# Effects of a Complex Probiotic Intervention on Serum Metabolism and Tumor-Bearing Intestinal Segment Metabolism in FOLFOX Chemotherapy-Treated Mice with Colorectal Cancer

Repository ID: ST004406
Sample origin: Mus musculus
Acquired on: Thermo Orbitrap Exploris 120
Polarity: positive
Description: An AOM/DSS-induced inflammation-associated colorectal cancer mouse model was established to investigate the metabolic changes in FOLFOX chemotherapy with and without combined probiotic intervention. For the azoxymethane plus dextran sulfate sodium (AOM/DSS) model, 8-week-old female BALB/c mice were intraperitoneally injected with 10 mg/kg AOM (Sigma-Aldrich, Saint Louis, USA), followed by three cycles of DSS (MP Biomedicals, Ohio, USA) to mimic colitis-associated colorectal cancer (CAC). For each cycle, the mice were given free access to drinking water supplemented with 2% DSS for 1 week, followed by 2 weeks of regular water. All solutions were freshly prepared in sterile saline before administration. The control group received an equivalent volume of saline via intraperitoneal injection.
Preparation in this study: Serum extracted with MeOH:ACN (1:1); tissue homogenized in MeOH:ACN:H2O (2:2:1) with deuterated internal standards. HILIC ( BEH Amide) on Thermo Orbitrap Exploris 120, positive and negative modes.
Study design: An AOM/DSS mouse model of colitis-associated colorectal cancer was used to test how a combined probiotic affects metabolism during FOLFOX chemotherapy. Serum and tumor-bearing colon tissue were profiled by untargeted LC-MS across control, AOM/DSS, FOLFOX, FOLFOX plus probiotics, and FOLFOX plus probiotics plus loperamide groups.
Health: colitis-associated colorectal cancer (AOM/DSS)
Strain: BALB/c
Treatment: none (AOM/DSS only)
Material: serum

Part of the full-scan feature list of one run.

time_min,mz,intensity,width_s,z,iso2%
0.07,74.097,1.2e7,4,-,-
0.10,74.097,1.3e7,4,-,-
0.22,255.065,7.0e6,2,-,-
0.24,74.097,1.5e7,11,-,-
0.25,776.233,2.1e7,2,1,60
0.25,850.251,1.5e7,2,1,65
0.25,134.060,1.5e7,3,1,-
0.25,924.270,9.6e6,2,1,80
0.25,536.166,8.0e6,2,-,-
0.25,610.184,6.8e6,2,1,-
0.25,684.203,3.9e6,2,1,-
0.26,429.373,9.3e7,3,-,-
0.26,430.379,7.8e7,2,1,3
0.26,663.454,3.3e7,2,1,-
0.26,445.368,3.0e7,3,1,-
0.26,446.399,2.9e7,2,1,-
0.26,680.481,2.4e7,2,1,-
0.26,702.214,2.0e7,2,1,47
0.26,920.770,1.5e7,3,1,-
0.26,531.274,1.4e7,2,1,-
0.26,658.541,1.4e7,3,1,-
0.26,682.541,1.2e7,3,1,-
0.26,371.101,1.1e7,2,-,-
0.26,548.301,1.0e7,2,-,-
0.26,736.544,1.0e7,2,1,-
0.26,708.512,1.0e7,3,1,-
0.26,922.784,1.0e7,3,1,-
0.26,576.332,9.7e6,2,-,-
0.26,944.771,9.3e6,3,1,-
0.26,684.556,9.1e6,3,1,-
0.26,946.785,9.0e6,3,1,-
0.26,896.770,8.6e6,3,1,-
0.26,634.541,8.4e6,3,-,-
0.26,660.556,6.8e6,3,1,-
0.26,968.770,6.4e6,3,1,-
0.26,604.461,5.0e6,2,-,-
0.26,970.784,4.6e6,3,1,-
0.26,918.755,4.2e6,3,1,-
0.26,576.466,4.1e6,2,-,-
0.26,894.755,3.8e6,3,1,-
0.26,654.332,3.7e6,2,-,-
0.26,590.482,3.1e6,2,-,-
0.26,662.571,3.1e6,3,-,-
0.26,870.755,2.9e6,3,1,-
0.27,338.342,2.1e8,2,-,-
0.27,369.352,8.6e7,3,1,-
0.27,520.509,1.2e7,2,-,-
0.27,636.557,1.1e7,3,-,-
0.27,690.619,1.0e7,3,-,-
0.27,872.770,9.6e6,3,1,-
0.27,655.315,9.1e6,3,1,-
0.27,898.785,7.8e6,3,1,-
0.27,714.620,6.0e6,2,1,-
0.27,874.784,5.8e6,3,1,24
0.27,672.343,4.7e6,3,1,-
0.27,228.196,3.1e6,5,-,-
0.28,282.279,2.2e7,2,-,-
0.28,437.194,2.0e7,3,-,-
0.28,354.337,1.7e7,3,-,-
0.28,581.240,1.6e7,3,1,-
0.28,280.264,1.4e7,3,-,-
0.29,415.212,6.8e8,2,1,5
0.29,432.238,1.8e8,3,1,-
0.29,460.270,1.6e8,3,1,-
0.29,453.168,3.0e7,3,-,-
0.29,281.138,1.8e7,3,-,-
0.29,294.243,4.1e6,3,-,-
0.29,296.243,3.5e6,3,-,-
0.30,309.227,3.6e6,4,-,-
0.30,860.614,3.0e6,3,-,-
0.31,746.606,9.1e6,3,1,9
0.31,815.633,6.2e6,2,-,-
0.31,736.576,6.0e6,4,-,-
0.31,744.591,5.5e6,4,-,-
0.31,748.530,4.8e6,2,1,-
0.31,752.559,3.5e6,3,1,-
0.31,776.560,3.3e6,3,1,-
0.31,778.574,3.0e6,3,1,-
0.32,824.556,6.3e6,5,1,25
0.33,813.684,2.1e7,3,1,17
0.33,811.667,9.1e6,3,1,-
0.33,805.622,5.1e6,3,-,-
0.33,731.607,3.9e6,3,1,11
0.35,703.575,2.0e7,4,1,17
0.37,237.170,5.2e6,5,1,-
0.38,171.092,1.3e7,3,1,-
0.39,169.076,3.5e7,3,1,-
0.39,223.154,1.4e7,3,1,-
0.39,203.081,1.1e7,3,1,-
0.39,281.196,6.1e6,3,1,-
0.39,130.065,5.9e6,3,1,-
0.39,191.081,5.2e6,3,1,-
0.40,173.071,1.1e8,2,1,-
0.40,319.227,5.3e7,3,1,-
0.40,301.216,2.6e7,3,1,-
0.40,175.087,2.3e7,4,1,-
0.40,343.226,9.4e6,3,-,-
0.40,341.209,8.9e6,3,1,-
0.40,267.180,5.6e6,2,-,-
0.40,158.060,4.8e6,5,1,-
